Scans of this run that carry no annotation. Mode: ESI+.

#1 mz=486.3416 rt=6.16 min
486.3403, 100

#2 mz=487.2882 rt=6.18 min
487.2885, 100
261.1331, 2
235.2060, 2
217.1953, 3
203.0536, 3

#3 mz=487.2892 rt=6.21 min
487.2892, 100
259.0658, 1
203.0549, 3
185.0441, 2

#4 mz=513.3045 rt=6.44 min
513.3038, 100
261.2220, 6
243.2140, 6
121.1021, 5
104.1079, 6
95.0855, 5

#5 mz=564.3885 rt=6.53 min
529.3672, 6
528.3685, 35
509.2679, 6
484.3775, 24
355.3024, 7
189.1625, 14
175.1469, 7
131.0892, 9
130.0862, 100
84.0827, 7

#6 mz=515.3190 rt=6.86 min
515.3177, 100
184.0737, 1

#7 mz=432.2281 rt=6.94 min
432.2281, 100
400.1973, 2

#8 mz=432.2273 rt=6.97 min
432.2281, 100

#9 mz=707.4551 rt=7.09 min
707.4550, 100
184.0736, 2

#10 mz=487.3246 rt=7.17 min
487.3244, 100
485.3919, 1
314.2786, 8
313.2745, 26
312.2618, 2
257.2481, 2
244.2074, 2
239.2363, 1
155.0101, 2
95.0852, 2

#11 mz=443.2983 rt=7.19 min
443.2974, 100
315.1208, 2
243.1228, 3
194.0786, 4

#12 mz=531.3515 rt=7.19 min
531.3510, 100
529.2501, 24
437.2009, 8
216.9854, 6
198.9738, 46
142.9470, 3

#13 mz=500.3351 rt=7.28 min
500.3349, 100
444.3115, 16
441.3184, 15
440.3134, 42
349.2202, 11
348.2151, 55
289.1988, 12
288.1943, 48
224.2048, 6
177.1632, 6

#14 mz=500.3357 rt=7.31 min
500.3355, 100
444.3091, 12
442.3219, 5
441.3140, 7
440.3158, 41
349.2195, 17
348.2156, 73
289.1929, 9
288.1956, 49
224.2007, 5

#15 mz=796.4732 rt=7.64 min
655.4543, 6
638.4485, 8
637.4472, 11
351.2216, 5
278.1816, 4
277.1814, 20
185.0778, 4
184.0734, 100
137.0594, 4

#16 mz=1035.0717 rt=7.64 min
683.6384, 17
682.6332, 21
664.6281, 21
569.2191, 16
407.1656, 16
366.1431, 21
204.0870, 100
186.0764, 28
144.0648, 12
126.0542, 16

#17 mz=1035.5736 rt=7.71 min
682.6329, 20
664.6276, 21
569.2184, 12
407.1686, 23
366.1415, 24
274.0900, 11
204.0864, 100
186.0767, 45
144.0645, 15
126.0537, 12

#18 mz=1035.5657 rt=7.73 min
683.6349, 13
682.6342, 30
664.6264, 23
569.2174, 12
407.1655, 17
366.1395, 22
204.0870, 100
186.0764, 39
138.0540, 13
126.0563, 13

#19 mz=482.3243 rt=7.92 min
482.3239, 100
424.3116, 4
423.3075, 19
422.3033, 56
246.1838, 3
224.1998, 2

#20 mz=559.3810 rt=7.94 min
559.3809, 100
331.1711, 3

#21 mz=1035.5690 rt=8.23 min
683.6336, 11
682.6318, 21
664.6296, 21
407.1656, 20
366.1411, 16
274.0942, 12
205.0900, 11
204.0864, 100
186.0760, 36
126.0559, 14

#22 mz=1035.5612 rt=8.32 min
683.6401, 16
682.6326, 32
664.6226, 24
569.2180, 12
407.1668, 25
366.1403, 25
205.0898, 12
204.0874, 100
186.0761, 31
126.0548, 21

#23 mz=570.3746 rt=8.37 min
570.3763, 91
513.3611, 4
512.3644, 5
511.3574, 38
510.3556, 100
451.3389, 21
450.3355, 58
184.8831, 4

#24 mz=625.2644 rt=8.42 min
625.2629, 3
623.0321, 30
622.0284, 100
558.0165, 5
541.0087, 3
540.0042, 12
477.9903, 7
475.9954, 3

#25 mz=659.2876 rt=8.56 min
659.2887, 100
131.0864, 3
109.1025, 7

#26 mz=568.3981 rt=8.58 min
568.3982, 97
510.3791, 4
509.3792, 33
508.3774, 83
235.1509, 12
234.1468, 100

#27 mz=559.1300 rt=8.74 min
559.1330, 100
357.0650, 4
223.0637, 5
184.8900, 12
123.1198, 4

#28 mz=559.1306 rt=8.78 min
559.1305, 100
486.4312, 3
420.3839, 3
357.0687, 3
287.0034, 3
224.0635, 2
184.8897, 3

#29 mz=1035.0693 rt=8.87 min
835.6597, 17
682.6280, 28
664.6230, 17
569.2170, 10
407.1660, 20
366.1396, 21
274.0923, 13
204.0873, 100
186.0752, 26
126.0558, 11

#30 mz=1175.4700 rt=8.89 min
591.2489, 6
590.2475, 33
589.2447, 93
588.2330, 35
587.2300, 100

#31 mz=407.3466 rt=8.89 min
265.2728, 15
264.2694, 51
185.0762, 10
184.8891, 5
184.0735, 100
124.9990, 13

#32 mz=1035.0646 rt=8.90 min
835.6685, 21
682.6360, 22
665.6251, 12
664.6251, 13
407.1680, 13
366.1400, 32
282.2804, 12
274.0933, 12
204.0870, 100
186.0755, 32

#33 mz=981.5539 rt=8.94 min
981.5547, 100
836.6628, 1
819.5037, 1
706.3503, 1
705.3453, 2
681.3319, 1
680.3344, 3
679.3303, 7
550.5524, 1
184.0739, 2

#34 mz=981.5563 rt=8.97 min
981.5547, 100
819.4915, 1
706.3393, 1
705.3459, 3
680.3324, 2
679.3311, 7
550.5619, 1
184.0737, 4

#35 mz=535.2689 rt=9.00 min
535.2706, 100
533.2614, 5
508.2761, 4
507.2744, 11
447.2208, 3
435.2516, 3
282.2798, 4
184.8899, 5

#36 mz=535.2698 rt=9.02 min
535.2704, 100
533.2531, 4
508.2816, 4
507.2743, 15
436.2578, 3
435.2538, 6
433.2002, 2
282.2859, 6
184.8904, 6

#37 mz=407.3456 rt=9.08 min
405.1746, 3
265.2726, 14
264.2696, 71
185.0768, 9
184.8903, 4
184.0736, 100
124.9999, 18
86.0964, 8

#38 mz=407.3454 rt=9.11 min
405.1717, 4
265.2730, 11
264.2694, 52
185.0766, 9
184.8892, 5
184.0740, 100
124.9991, 10

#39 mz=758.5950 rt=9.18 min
758.5921, 31
185.0795, 4
184.0736, 100

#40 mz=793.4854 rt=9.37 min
793.4869, 100
519.2842, 2
518.2800, 7
517.2785, 25
495.2996, 1
333.2469, 1
185.0777, 3
184.0736, 31

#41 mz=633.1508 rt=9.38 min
633.1506, 100
631.4723, 3
361.0272, 3
357.0695, 4
356.0659, 3
224.0621, 3
184.8873, 3

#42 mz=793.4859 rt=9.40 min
793.4858, 100
790.6269, 2
518.2827, 8
517.2784, 23
185.0764, 7
184.0738, 71
168.0788, 2

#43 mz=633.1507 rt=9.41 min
633.1508, 100
358.0664, 2
357.0689, 4
356.0704, 4
355.0766, 1
301.0592, 2
299.0649, 3
285.0084, 3
225.0438, 3
223.0609, 2

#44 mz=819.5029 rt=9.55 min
819.5018, 100
543.2953, 7
518.2792, 5
517.2764, 19
186.0787, 7
185.0765, 14
184.0734, 78

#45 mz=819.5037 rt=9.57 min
819.5026, 83
543.2936, 7
518.2802, 6
517.2783, 18
186.0780, 11
185.0769, 20
184.0735, 100

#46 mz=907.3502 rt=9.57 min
907.3494, 100
836.6656, 2
835.6654, 3
778.5979, 1
777.5923, 1
776.5923, 3
652.5992, 2
515.1928, 1
305.9814, 2
283.0207, 1

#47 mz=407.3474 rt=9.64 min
405.1711, 4
265.2734, 16
264.2693, 52
185.0780, 6
184.8902, 5
184.0739, 100
125.0005, 16
86.0967, 6

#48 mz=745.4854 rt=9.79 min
745.4843, 73
742.5756, 6
683.4965, 14
517.2698, 7
469.2813, 6
216.9211, 8
185.0756, 5
184.8908, 6
184.0740, 100
80.9504, 5

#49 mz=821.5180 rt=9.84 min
821.5172, 100
819.6160, 4
762.5760, 4
759.5344, 5
543.2939, 5
519.2963, 13
517.2848, 4
226.9495, 4
185.0763, 6
184.0732, 78

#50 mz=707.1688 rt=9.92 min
707.1677, 100
357.0677, 2
355.0669, 2
342.7766, 3
301.0688, 3
284.8129, 2
184.8928, 3
184.0747, 10
158.9658, 2

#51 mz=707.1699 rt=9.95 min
707.1680, 100
705.3815, 2
431.0814, 2
355.0695, 2
223.0626, 2
216.9237, 2
200.9517, 3
184.8904, 2
184.0743, 5
90.9764, 2

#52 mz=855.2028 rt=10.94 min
855.2061, 100
357.0735, 8
356.0721, 13
355.0751, 7
299.0597, 7
285.0065, 5
226.9506, 11
225.0624, 5
218.9195, 6
216.9244, 9

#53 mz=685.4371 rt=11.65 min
685.4371, 100

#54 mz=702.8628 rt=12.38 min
430.9137, 9
362.9254, 16
294.9396, 5
227.9551, 4
226.9518, 100
158.9640, 23
90.9768, 5

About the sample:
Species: Kyphosus
Mass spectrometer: maXis
Material: gut digesta
Method: polar C18, ESI positive, DDA, maXis HD
Gut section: stomach
Extract: 50% MeOH/H2O
Data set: Fishgut Samples from Kona June 2019
